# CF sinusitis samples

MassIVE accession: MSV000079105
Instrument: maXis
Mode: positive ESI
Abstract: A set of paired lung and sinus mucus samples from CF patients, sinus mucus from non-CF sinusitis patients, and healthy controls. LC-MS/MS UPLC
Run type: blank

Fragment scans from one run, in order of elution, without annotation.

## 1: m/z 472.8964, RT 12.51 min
90.9735 8
122.1053 46
129.9826 52
132.9857 25
134.9987 28
158.9618 45
163.9360 28
173.0726 24
173.1119 32
174.9523 21
200.9495 100
202.9912 23
203.0649 5
209.0699 26
223.0808 40
225.8118 18
226.9452 33
238.2397 27
270.9689 27
279.8796 24
292.2625 10
311.1974 10
349.2078 10
365.3407 5
437.7062 24
453.2642 30
470.3793 22
470.4311 15
470.7031 8
471.2689 33
471.3288 38
471.3899 20

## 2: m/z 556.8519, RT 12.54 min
135.0038 21
158.9636 61
159.9674 21
174.0295 30
175.0339 26
180.9306 14
193.0750 18
200.9464 30
214.9581 27
216.9152 23
216.9526 21
218.9162 26
218.9711 31
226.9471 100
227.0276 19
230.9282 23
253.0826 22
265.9571 25
270.2813 13
282.3087 22
284.3286 26
284.9161 20
287.1881 19
289.1510 17
294.9360 27
298.0166 18
298.9037 19
299.9196 28
312.8813 26
329.1612 17
369.8852 16
415.3084 18
422.3217 18
433.9089 15
434.8629 18
504.4071 12

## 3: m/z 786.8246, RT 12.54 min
125.0811 32
132.9857 39
134.9991 37
158.9621 32
196.9212 32
216.9350 42
226.9482 94
227.9492 34
265.9602 44
270.9703 81
294.9223 32
294.9463 35
310.9206 61
310.9552 37
312.9622 33
327.0199 39
330.9364 34
353.8083 37
362.8079 33
362.9178 100
378.9116 73
379.9030 34
380.9529 64
381.9195 35
422.8699 40
430.9084 68
437.1734 44
464.8965 32
472.8904 35
488.8494 37
494.1306 32
569.8395 33
594.8062 32
600.8887 36
689.5236 34
784.3876 34

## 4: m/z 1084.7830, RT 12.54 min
138.0243 36
158.9621 65
226.9463 100
265.9565 36
266.9674 47
268.9579 33
294.9326 41
299.0034 36
336.9297 41
349.1594 33
401.9246 37
430.8136 46
430.8962 33
448.8938 35
472.8774 45
472.9077 37
474.9330 36
537.9149 33
540.8710 50
605.9053 36
610.8980 45
676.8480 51
677.8359 35
702.8665 38
741.8561 46
745.8238 33
746.9058 41
791.7958 43
802.8325 37
809.8173 34
880.9103 37
885.0439 41
909.7610 41
914.7380 37
952.9285 41
974.8316 33

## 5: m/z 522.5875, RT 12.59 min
123.0395 10
134.9991 11
140.1413 14
150.1305 13
158.9584 10
196.1121 16
200.9464 4
214.9551 9
250.0618 9
251.1203 12
268.9350 12
271.9690 9
304.0142 11
313.2123 7
329.2298 6
386.1667 7
392.1262 7
398.8583 9
447.6802 6
452.8195 7
476.2981 7
494.8343 15
516.1901 10
518.8069 4
519.3147 9
519.3691 12
520.3264 9
522.5857 100

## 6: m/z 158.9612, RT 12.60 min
117.0588 40
131.0558 44
144.0799 51
145.0757 83
146.0806 100

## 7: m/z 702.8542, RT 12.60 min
90.9754 4
158.9606 8
200.9407 2
226.9477 100
227.9533 8
228.9554 4
294.9361 20
295.9348 4
299.0723 3
336.9333 3
359.8722 3
360.9717 4
362.9215 26
363.9156 3
364.9376 3
365.0098 3
366.9172 4
404.9066 3
430.9048 11
431.1689 3
437.8686 3
450.8819 3
463.8715 3
469.9262 2
471.0399 3
498.8962 5
514.8939 3
519.0653 3
564.8007 3
564.8574 3
566.8729 3
588.8270 3
603.4673 4
662.0586 2
662.8218 3
700.9683 3

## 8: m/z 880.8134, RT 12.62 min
150.1232 18
158.9596 20
197.9699 20
217.1022 20
226.9474 100
227.9462 21
244.9708 19
265.9571 25
277.0004 18
287.8428 21
311.9210 18
333.9409 19
336.9282 33
406.9483 23
430.9094 27
446.8889 19
472.8852 40
488.8714 25
538.2603 20
540.8831 49
541.8816 21
542.9155 36
566.8823 41
567.8981 18
605.8962 26
608.8741 51
610.9114 18
611.9006 20
676.8500 28
723.3480 26
742.9135 24
744.8734 25
804.8017 33
805.1857 20
813.8376 21
837.7827 27

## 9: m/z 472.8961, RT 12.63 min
90.9697 29
129.9816 28
132.9811 23
134.0228 32
134.9978 79
135.0223 34
135.0639 8
158.9620 69
172.1261 36
200.9480 100
202.9980 36
203.1160 22
226.9467 20
249.1437 23
250.1467 34
265.1301 29
268.9318 17
270.9721 33
294.2597 8
369.2501 24
426.3269 38
470.3448 26
471.3258 36

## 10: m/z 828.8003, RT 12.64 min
150.1256 19
158.9598 81
164.1403 18
226.9474 100
229.1075 16
235.1748 26
242.9348 23
255.1002 21
294.9365 21
296.9560 19
352.8843 23
362.9183 49
365.0174 16
404.9066 16
420.8711 70
430.9136 23
431.8906 19
431.9191 20
450.8354 19
472.8990 26
474.9396 25
488.8575 30
489.9501 16
490.8844 19
551.0605 24
556.8542 18
560.1328 21
608.8688 19
626.8412 20
696.9328 22
737.8989 23
759.5767 62
760.5521 38
761.5753 16
813.8263 16
814.8275 21

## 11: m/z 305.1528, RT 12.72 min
91.0514 99
137.1069 42
192.1691 40
197.0860 39
212.2327 28
219.8555 39
303.1403 13
303.1923 47
305.1536 100

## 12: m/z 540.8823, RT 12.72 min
90.9773 9
129.9865 27
132.9823 12
134.9990 41
136.9974 11
158.9596 11
174.9496 11
184.8844 10
197.9681 23
198.9876 10
200.9485 100
201.9532 11
202.0481 4
215.0865 11
226.9524 22
254.2776 10
265.9635 9
266.9511 9
268.2925 11
270.9781 12
282.2830 8
282.3087 9
283.3127 10
310.9271 10
336.9228 8
337.9204 8
401.2187 10
419.7124 12
446.9100 6
475.3127 7
492.5349 6
528.4385 4
538.2418 8
538.2879 16
539.1656 5
539.2719 6

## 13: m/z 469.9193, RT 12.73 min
129.9840 100
140.1389 42
142.1724 26
151.0806 24
158.9671 31
160.1109 37
196.1094 31
197.9726 77
200.9468 59
203.1841 4
209.0843 32
226.9557 27
242.9379 26
265.1430 33
265.9506 22
277.7860 10
277.9917 12
291.2224 8
296.9388 13
297.0932 48
301.1339 23
303.8650 27
422.2277 35
464.2144 55
468.1332 20

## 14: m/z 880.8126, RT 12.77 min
176.0279 17
226.9463 57
227.0816 16
270.9787 14
310.9025 15
339.0444 13
362.9200 19
430.9032 24
435.0165 18
443.8943 13
466.8896 13
469.9366 16
472.8910 14
472.9309 19
474.9315 25
476.3850 12
498.8970 14
537.9151 15
538.8970 15
540.8798 44
541.8630 13
541.8954 28
607.0317 16
608.8683 100
609.8754 14
610.8967 14
630.8557 13
641.8248 14
676.8625 20
677.8414 14
744.3136 15
744.8412 20
746.5359 12
746.8726 17
766.7742 20
812.8274 12

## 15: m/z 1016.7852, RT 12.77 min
98.0537 23
198.9539 27
200.9480 39
216.9116 25
226.9481 100
257.1577 33
270.9696 38
294.9283 28
314.9864 31
336.9114 30
395.2101 29
401.9525 27
430.9079 28
431.9089 28
469.3440 23
469.9003 35
472.8977 58
474.9351 27
498.9022 23
537.9048 27
540.8851 25
542.9205 37
566.9096 36
584.9940 33
587.8326 25
608.8597 38
609.3040 26
634.8658 22
643.1768 30
676.8514 39
718.8695 25
741.8669 27
877.8414 27
919.8010 22
966.8015 28
987.8114 27

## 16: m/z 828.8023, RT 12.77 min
93.8817 20
129.9849 21
158.9616 21
164.1373 28
217.0816 24
218.9152 23
226.9437 100
265.9527 40
270.9756 26
297.1137 23
309.1225 22
317.9142 23
352.8962 37
353.0563 19
354.8855 44
355.8965 24
362.9268 51
364.9338 22
401.2865 23
404.9106 26
413.2506 19
420.8838 33
421.9128 22
459.0193 25
472.9032 21
522.5897 24
556.8505 30
572.8173 26
608.8843 22
612.9249 24
626.8831 19
660.7739 24
676.8574 34
744.8401 20
825.9595 47
826.0327 25

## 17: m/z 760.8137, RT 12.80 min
134.9968 24
158.9621 58
197.9727 25
200.9452 24
201.9576 25
226.9493 100
227.9477 25
265.2403 25
284.9934 21
286.9487 20
287.9576 25
294.9346 25
315.2195 25
336.9218 79
349.1817 23
349.9222 23
352.0138 20
352.8922 53
353.0900 23
362.9191 46
381.2858 20
387.9599 24
392.2720 23
404.9110 34
420.8684 53
421.9045 25
422.8795 19
425.0171 23
472.8979 42
488.8582 21
523.6002 20
558.9041 24
570.8423 20
684.7659 22
692.8198 20
758.5521 23

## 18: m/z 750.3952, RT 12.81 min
158.9546 12
200.9466 11
216.9144 10
226.9471 24
239.9507 11
256.1470 11
293.2194 14
294.9215 14
310.9201 12
330.2489 10
336.9260 26
343.0505 10
362.9367 13
394.8896 12
397.1550 11
406.9484 20
409.1545 11
434.8629 12
434.9127 14
474.9266 12
478.1371 13
478.8685 12
508.0161 10
601.0985 11
624.7870 11
655.5814 11
660.8609 12
679.4279 10
686.4438 12
709.2811 11
709.3708 100
710.3704 56
711.3690 73
711.4824 12
712.3708 33
747.8500 15

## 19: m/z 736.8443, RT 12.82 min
158.9649 28
158.9997 24
200.9483 36
226.9473 100
259.9225 37
260.9534 26
265.9538 28
294.9348 26
327.0091 30
328.9012 52
336.9232 28
362.9243 41
363.9317 25
366.9591 24
375.2824 26
396.9002 28
404.9346 26
408.1246 25
426.1133 27
430.9032 52
432.9123 29
461.8848 28
462.8776 27
464.8535 30
465.1474 38
466.8982 28
467.1434 34
467.8620 24
468.8741 25
498.8889 26
530.8476 34
566.8862 29
598.8269 29
666.8089 25
689.8267 30
702.8559 25

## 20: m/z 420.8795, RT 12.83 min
150.1208 32
158.9593 100
165.0846 23
169.0434 30
200.9435 35
203.1472 10
216.9182 38
218.0738 23
218.9175 64
219.0928 34
226.2038 4
226.9507 31
265.1268 18
285.0942 24
286.1705 14
289.1950 28
327.9563 27
351.1331 36
353.0414 35
353.2583 37
361.2553 22
399.9003 8
403.8860 19
418.2540 21
419.2598 70
419.3170 32

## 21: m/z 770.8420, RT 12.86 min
106.9494 5
123.0418 7
158.9595 11
161.0187 6
200.9548 6
226.8448 5
226.9461 100
227.9465 7
228.9529 14
265.9496 5
265.9713 6
294.9327 11
310.9131 6
318.3792 5
362.9208 46
362.9936 6
364.9261 6
371.2414 5
414.2553 6
414.9313 5
422.9559 6
430.9092 24
430.9521 11
431.8997 5
451.8671 6
488.8802 5
528.8594 5
562.8585 5
566.8758 5
572.8221 5
582.8732 7
638.8436 7
639.1907 5
682.7780 5
768.2959 5
768.8421 5

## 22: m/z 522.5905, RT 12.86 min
130.1528 6
158.9671 12
193.1137 5
198.9511 5
200.9520 4
226.9497 5
252.8737 4
253.8715 5
270.3185 8
271.7032 2
298.9071 3
301.2030 5
315.1913 4
353.2583 1
447.2845 2
464.5060 3
490.6860 2
491.2328 3
517.9142 5
518.4941 3
519.2557 3
519.7411 4
520.1586 2
522.5875 100

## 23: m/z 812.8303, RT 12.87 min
135.1055 19
150.1246 100
151.1287 19
151.8153 12
153.0980 10
158.9625 20
226.9464 30
228.9538 12
276.9342 11
294.9326 11
313.0362 10
404.9149 29
406.9487 12
430.9014 22
471.9388 10
472.9119 14
474.9355 20
498.9006 10
537.9108 24
538.9161 9
539.9283 9
540.8776 52
540.9554 11
544.8506 10
566.8884 11
608.8685 38
609.8587 10
610.8766 10
610.9073 11
627.1122 11
658.8365 12
673.8732 18
676.8560 22
708.4492 10
712.3585 9
775.8275 11

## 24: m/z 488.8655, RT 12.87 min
129.9849 20
135.0005 28
147.0014 35
150.1262 41
158.9611 60
200.9492 9
216.9166 37
218.9122 27
226.9458 100
232.9248 9
240.9135 33
240.9907 10
277.1395 20
278.9348 28
283.9663 19
298.9071 7
317.1624 20
353.2583 24
373.1649 30
456.7622 23
486.3665 27
487.2842 29
487.3393 25

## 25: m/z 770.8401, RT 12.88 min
132.9857 5
158.9609 12
200.9511 5
226.8777 4
226.9477 100
227.9570 7
228.9568 7
242.9224 4
269.1342 5
285.9248 5
294.9370 10
336.9187 11
362.9213 47
363.9176 9
363.9460 5
364.9224 4
369.1201 5
413.2604 5
428.8619 5
430.9087 21
434.8878 5
497.1589 4
498.8832 4
498.9088 6
523.5592 4
535.0192 4
539.8729 4
542.8781 4
545.3896 4
566.8694 8
567.3149 4
570.5333 4
574.2424 6
620.5262 5
634.8608 4
650.8612 6

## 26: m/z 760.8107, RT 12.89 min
226.9502 100
270.9777 24
286.9117 22
294.9386 26
336.9283 32
351.2227 19
352.8936 52
362.9181 27
404.9085 36
420.8588 20
420.8889 33
422.8797 43
430.9135 29
431.9089 27
433.0263 30
472.8936 19
473.9426 21
488.8514 29
488.8830 37
489.8840 42
490.8515 36
490.8774 32
498.8844 23
512.9262 21
540.8878 27
556.8462 32
558.8806 23
566.8801 21
566.8988 26
570.8566 19
600.8107 23
608.8696 26
624.8566 69
625.8619 26
626.8391 23
634.8348 21

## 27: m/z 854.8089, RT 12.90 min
90.9754 49
158.9604 88
177.0486 49
184.0680 50
185.9439 36
189.1326 37
226.9434 100
276.9308 42
336.9230 46
359.2571 44
362.9122 80
378.9071 53
379.0663 37
401.9366 47
404.8945 34
421.8801 45
430.9051 72
445.9302 34
446.8911 52
447.8967 35
448.9287 45
449.1721 34
472.9034 58
498.8889 54
512.8631 42
514.8851 97
516.9590 43
517.9550 49
540.8721 35
546.1474 44
583.8586 35
584.8785 42
625.3094 43
790.5027 37
852.5360 44
854.7979 45

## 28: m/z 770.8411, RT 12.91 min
90.9773 5
132.9880 4
158.9611 8
174.9339 4
177.8333 4
181.0805 4
226.9468 100
227.9533 7
228.9478 4
242.9162 4
265.9518 8
285.1312 4
293.1308 4
294.9330 10
341.9051 6
362.9198 45
363.9237 5
364.9300 6
366.9286 5
385.8422 4
404.9025 3
413.2588 4
422.9272 4
427.8446 4
430.9059 31
443.8482 4
451.9094 4
462.8690 4
488.8758 5
491.1182 4
498.8800 5
548.3448 4
716.8007 4
749.8130 4
768.4725 4
768.5276 4

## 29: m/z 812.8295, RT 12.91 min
150.1246 100
151.1280 13
158.9596 10
200.9435 5
226.9449 13
232.8883 5
270.9771 9
336.9145 8
337.9277 5
362.9295 9
404.9129 10
405.8923 6
406.9474 5
430.9020 5
450.9791 6
457.0047 5
469.9261 6
472.8974 19
473.8988 5
474.9330 9
481.1183 6
496.9172 5
498.8919 7
508.9675 6
511.9081 6
527.8622 6
540.8842 17
608.8712 15
610.9100 5
634.8959 5
650.8714 5
660.7892 5
666.8448 5
676.8485 15
746.7480 6
809.5512 7

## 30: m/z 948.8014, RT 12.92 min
129.9837 28
150.1232 29
158.9582 24
200.9633 22
226.9458 95
243.0992 19
265.9538 21
270.9754 20
294.1300 23
333.9445 20
336.9187 22
362.9253 23
381.2847 27
393.0450 20
404.9131 46
406.9153 20
409.1746 24
430.9213 26
437.1817 18
472.9035 100
475.9333 20
498.8818 19
540.8858 57
542.8827 22
542.9160 24
554.8558 21
566.8552 19
608.8868 23
672.7938 29
680.9487 19
696.9801 24
864.7415 21
900.7612 21
914.7922 20
945.4299 29
946.8685 23
